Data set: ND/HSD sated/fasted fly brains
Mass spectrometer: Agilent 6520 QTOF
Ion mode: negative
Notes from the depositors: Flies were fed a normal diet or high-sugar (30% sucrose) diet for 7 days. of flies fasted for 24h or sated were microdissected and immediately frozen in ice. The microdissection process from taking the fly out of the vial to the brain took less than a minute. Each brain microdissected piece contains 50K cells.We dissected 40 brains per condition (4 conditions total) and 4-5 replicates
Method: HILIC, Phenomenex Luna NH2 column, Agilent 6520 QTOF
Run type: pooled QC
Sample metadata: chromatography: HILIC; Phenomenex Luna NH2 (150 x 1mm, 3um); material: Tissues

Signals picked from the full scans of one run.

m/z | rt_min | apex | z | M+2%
574.991 | 11.52 | 7.6e3 | - | -
656.988 | 11.52 | 3.7e3 | - | -
340.989 | 11.52 | 2.9e3 | - | -
509.015 | 11.53 | 5.6e3 | - | -
551.030 | 11.53 | 4.7e3 | - | -
118.969 | 11.53 | 3.4e3 | - | -
550.945 | 11.53 | 2.8e3 | - | -
575.023 | 11.58 | 6.5e3 | 1 | -
181.052 | 11.58 | 5.1e3 | - | -
287.016 | 11.58 | 4.8e3 | - | -
141.058 | 11.60 | 1.5e5 | 1 | -
305.066 | 11.60 | 2.2e4 | 1 | 3
214.091 | 11.60 | 3.3e3 | - | -
207.113 | 11.60 | 2.9e3 | - | -
633.058 | 11.60 | 2.5e3 | - | -
223.063 | 11.62 | 1.2e4 | 1 | -
154.104 | 11.63 | 1.9e4 | 1 | -
386.984 | 11.63 | 6.2e3 | - | -
550.980 | 11.63 | 3.7e3 | - | -
426.977 | 11.63 | 3.3e3 | - | -
527.018 | 11.63 | 3.0e3 | - | -
508.975 | 11.63 | 3.0e3 | - | -
304.982 | 11.67 | 5.5e3 | 1 | 41
468.981 | 11.67 | 5.0e3 | 1 | 46
321.014 | 11.67 | 4.8e3 | - | -
176.086 | 11.67 | 2.8e3 | - | -
526.936 | 11.67 | 2.6e3 | - | -
403.016 | 11.68 | 4.0e3 | 1 | 37
199.016 | 11.68 | 2.6e3 | - | -
119.075 | 11.70 | 4.8e3 | - | -
281.020 | 11.70 | 4.5e3 | - | -
445.020 | 11.70 | 4.0e3 | - | -
363.022 | 11.73 | 7.3e3 | 1 | 36
222.980 | 11.73 | 3.6e3 | - | -
232.967 | 11.75 | 4.4e3 | - | -
173.000 | 11.75 | 4.1e3 | - | -
154.986 | 11.75 | 3.2e3 | - | -
444.939 | 11.75 | 2.8e3 | - | -
119.009 | 11.77 | 6.6e3 | - | -
362.940 | 11.77 | 3.4e3 | - | -
152.980 | 11.77 | 2.6e3 | - | -
807.005 | 11.78 | 2.8e3 | - | -
117.012 | 11.82 | 1.7e4 | - | -
280.939 | 11.82 | 3.0e3 | - | -
338.977 | 11.83 | 3.3e3 | - | -
256.895 | 11.85 | 4.0e3 | - | -
258.891 | 11.87 | 3.5e3 | - | -
316.849 | 11.87 | 3.2e3 | - | -
548.675 | 11.90 | 2.7e3 | - | -
522.318 | 11.90 | 2.6e3 | 1 | -
250.878 | 11.92 | 3.3e3 | - | -
806.002 | 11.93 | 1.5e4 | - | -
550.673 | 11.93 | 2.6e3 | - | -
490.720 | 11.95 | 2.5e3 | - | -
723.503 | 11.97 | 2.9e3 | 2 | -
92.965 | 12.03 | 1.2e4 | - | -
794.440 | 12.03 | 5.5e3 | 1 | 103
736.463 | 12.05 | 2.7e3 | - | -
444.712 | 12.07 | 7.9e3 | - | -
504.665 | 12.07 | 6.9e3 | - | -
500.671 | 12.07 | 6.5e3 | - | -
150.928 | 12.07 | 5.6e3 | - | -
446.710 | 12.07 | 5.3e3 | - | -
792.441 | 12.07 | 5.1e3 | - | -
506.662 | 12.07 | 3.7e3 | - | -
386.756 | 12.07 | 3.4e3 | - | -
676.534 | 12.07 | 2.9e3 | 1 | -
440.719 | 12.07 | 2.7e3 | - | -
794.421 | 12.10 | 6.2e3 | - | -
154.061 | 12.10 | 4.3e3 | - | -
678.504 | 12.10 | 3.4e3 | - | -
520.267 | 12.10 | 2.8e3 | - | -
676.507 | 12.12 | 3.0e3 | - | -
506.625 | 12.13 | 4.1e3 | - | -
556.596 | 12.13 | 2.5e3 | - | -
558.592 | 12.15 | 7.3e3 | - | -
796.418 | 12.15 | 5.2e3 | 1 | 69
618.548 | 12.15 | 4.9e3 | 1 | -
498.637 | 12.15 | 3.1e3 | - | -
504.629 | 12.17 | 8.1e3 | - | -
382.720 | 12.17 | 2.5e3 | - | -
560.589 | 12.18 | 1.0e4 | - | -
500.634 | 12.18 | 8.1e3 | - | -
792.424 | 12.18 | 4.7e3 | - | -
440.678 | 12.18 | 3.4e3 | - | -
616.552 | 12.18 | 3.0e3 | - | -
805.985 | 12.20 | 1.4e4 | 1 | -
622.543 | 12.20 | 3.7e3 | - | -
502.631 | 12.22 | 1.0e4 | - | -
562.586 | 12.22 | 9.1e3 | - | -
448.667 | 12.22 | 2.6e3 | - | -
92.928 | 12.23 | 1.3e4 | - | -
442.676 | 12.23 | 8.5e3 | - | -
150.886 | 12.23 | 7.2e3 | - | -
446.669 | 12.23 | 6.7e3 | - | -
564.584 | 12.23 | 5.0e3 | - | -
268.800 | 12.25 | 2.8e4 | - | -
444.672 | 12.25 | 1.0e4 | - | -
326.758 | 12.25 | 8.8e3 | - | -
328.755 | 12.25 | 7.1e3 | - | -
